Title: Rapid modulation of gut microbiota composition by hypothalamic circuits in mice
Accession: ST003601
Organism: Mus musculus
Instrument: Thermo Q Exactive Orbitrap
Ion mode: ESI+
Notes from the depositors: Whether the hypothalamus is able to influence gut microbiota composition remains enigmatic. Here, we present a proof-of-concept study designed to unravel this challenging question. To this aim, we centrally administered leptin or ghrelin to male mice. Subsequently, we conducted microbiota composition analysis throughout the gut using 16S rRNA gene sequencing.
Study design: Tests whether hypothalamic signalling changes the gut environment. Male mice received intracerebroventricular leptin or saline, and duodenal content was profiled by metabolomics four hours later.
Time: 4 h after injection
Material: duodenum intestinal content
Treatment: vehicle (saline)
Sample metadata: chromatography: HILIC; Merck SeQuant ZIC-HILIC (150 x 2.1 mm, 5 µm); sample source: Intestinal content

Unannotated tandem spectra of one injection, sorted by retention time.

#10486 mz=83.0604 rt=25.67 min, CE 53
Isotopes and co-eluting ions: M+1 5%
* 83.060=1000
* 51.315=265

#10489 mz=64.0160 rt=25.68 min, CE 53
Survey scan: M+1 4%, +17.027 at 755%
* 64.018=1000
* 55.590=380
* 55.428=392

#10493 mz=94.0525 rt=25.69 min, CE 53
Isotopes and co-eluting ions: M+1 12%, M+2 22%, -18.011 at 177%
* 92.002=819
* 70.957=624
* 55.964=615
* 52.019=1000

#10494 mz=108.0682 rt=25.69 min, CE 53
* 63.000=1000
* 61.994=207
* 57.024=160

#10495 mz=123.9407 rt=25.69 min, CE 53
* 81.053=290
* 80.050=326
* 77.091=1000
* 59.068=350
* 53.904=231

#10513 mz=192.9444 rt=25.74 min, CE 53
* 186.876=571
* 181.202=531
* 152.065=1000
* 103.898=492
* 102.991=700
* 63.084=498

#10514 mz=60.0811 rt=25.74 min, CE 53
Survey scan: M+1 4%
* 60.081=1000
* 60.056=15
* 60.045=51

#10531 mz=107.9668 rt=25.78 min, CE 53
* 92.001=654
* 85.980=187
* 72.081=341
* 63.000=1000

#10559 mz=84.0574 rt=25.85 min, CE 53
* 69.573=732
* 56.050=1000
* 50.581=643

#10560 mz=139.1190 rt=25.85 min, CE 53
* 121.040=333
* 92.110=1000
* 52.992=174

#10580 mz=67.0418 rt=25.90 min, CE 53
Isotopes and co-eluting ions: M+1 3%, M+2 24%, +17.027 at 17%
* 63.828=1000

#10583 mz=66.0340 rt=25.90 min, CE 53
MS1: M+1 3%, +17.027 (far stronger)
* 66.034=1000
* 64.523=30
* 62.528=30
* 53.003=38
* 51.653=33

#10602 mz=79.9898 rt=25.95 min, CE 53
* 73.599=1000
* 53.374=985

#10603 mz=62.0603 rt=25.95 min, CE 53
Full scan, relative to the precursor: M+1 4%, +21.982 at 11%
* 62.060=1000
* 60.197=91
* 59.376=98
* 57.093=89
* 51.600=87

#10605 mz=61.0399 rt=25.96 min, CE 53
* 61.040=1000
* 50.134=113

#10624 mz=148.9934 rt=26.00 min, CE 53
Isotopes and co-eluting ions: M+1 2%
* 72.519=1000
* 65.363=996
* 51.964=852

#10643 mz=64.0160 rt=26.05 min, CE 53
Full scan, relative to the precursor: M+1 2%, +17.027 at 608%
* 64.019=1000
* 61.410=350

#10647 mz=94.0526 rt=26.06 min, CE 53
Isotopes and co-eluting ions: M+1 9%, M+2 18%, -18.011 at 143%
* 94.053=1000
* 57.979=658
* 52.019=750

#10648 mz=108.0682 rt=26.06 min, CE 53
* 102.233=318
* 97.370=351
* 80.335=335
* 68.576=285
* 63.679=287
* 63.135=315
* 63.000=1000
* 62.509=261

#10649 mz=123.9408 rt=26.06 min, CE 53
* 92.003=376
* 80.050=331
* 77.091=1000
* 59.068=276
* 53.948=237

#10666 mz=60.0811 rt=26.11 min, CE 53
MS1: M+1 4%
* 60.081=1000
* 60.056=15
* 60.045=47

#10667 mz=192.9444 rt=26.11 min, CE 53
* 152.066=1000
* 75.544=832
* 55.702=524
* 52.967=537

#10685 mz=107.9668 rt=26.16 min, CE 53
* 92.003=879
* 89.957=302
* 63.000=1000

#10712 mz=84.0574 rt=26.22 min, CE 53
* 72.340=475
* 64.430=424
* 56.050=1000

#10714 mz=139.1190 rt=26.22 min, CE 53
* 124.706=193
* 105.808=236
* 92.110=1000
* 92.002=434
* 66.357=203
* 56.879=191
* 54.736=173

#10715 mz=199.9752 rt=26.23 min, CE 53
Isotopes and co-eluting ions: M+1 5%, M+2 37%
* 113.610=675
* 92.003=1000

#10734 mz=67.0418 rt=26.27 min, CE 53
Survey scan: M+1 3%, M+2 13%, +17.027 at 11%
* 56.438=1000
* 54.231=952

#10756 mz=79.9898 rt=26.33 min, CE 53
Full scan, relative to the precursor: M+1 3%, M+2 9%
* 78.122=1000
* 61.477=743
* 54.774=701
* 53.284=750

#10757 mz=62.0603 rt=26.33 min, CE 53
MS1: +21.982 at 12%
* 62.060=1000

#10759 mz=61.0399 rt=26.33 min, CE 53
* 61.040=1000
* 51.614=149

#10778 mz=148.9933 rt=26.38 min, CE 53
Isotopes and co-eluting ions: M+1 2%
* 120.368=404
* 108.191=402
* 107.967=1000
* 100.524=447
* 92.004=522
* 87.267=402

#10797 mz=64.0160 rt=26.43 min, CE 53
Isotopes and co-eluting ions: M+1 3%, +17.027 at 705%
* 64.018=1000
* 54.382=263
* 52.540=279
* 50.040=246

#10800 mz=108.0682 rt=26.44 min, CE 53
* 104.319=307
* 63.000=1000
* 54.622=240
* 50.514=266

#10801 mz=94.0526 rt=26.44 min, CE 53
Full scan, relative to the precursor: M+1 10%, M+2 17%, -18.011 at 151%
* 94.053=1000
* 83.669=620
* 77.354=542
* 54.047=446
* 52.019=640
* 50.581=468

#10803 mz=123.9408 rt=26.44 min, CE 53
* 92.004=401
* 77.091=1000
* 59.068=742

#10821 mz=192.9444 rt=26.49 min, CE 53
* 176.662=982
* 75.114=1000
* 71.894=946
* 67.751=923
* 55.753=823

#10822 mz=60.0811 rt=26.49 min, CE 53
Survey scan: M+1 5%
* 60.081=1000
* 60.056=16
* 60.045=53

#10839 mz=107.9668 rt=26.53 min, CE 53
* 92.003=959
* 72.081=325
* 63.000=1000

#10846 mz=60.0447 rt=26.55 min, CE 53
* 60.081=1000
* 60.056=16
* 60.045=62

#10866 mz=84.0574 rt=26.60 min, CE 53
* 68.298=701
* 65.128=674
* 63.812=735
* 63.710=613
* 60.244=649
* 56.050=1000
* 53.354=579
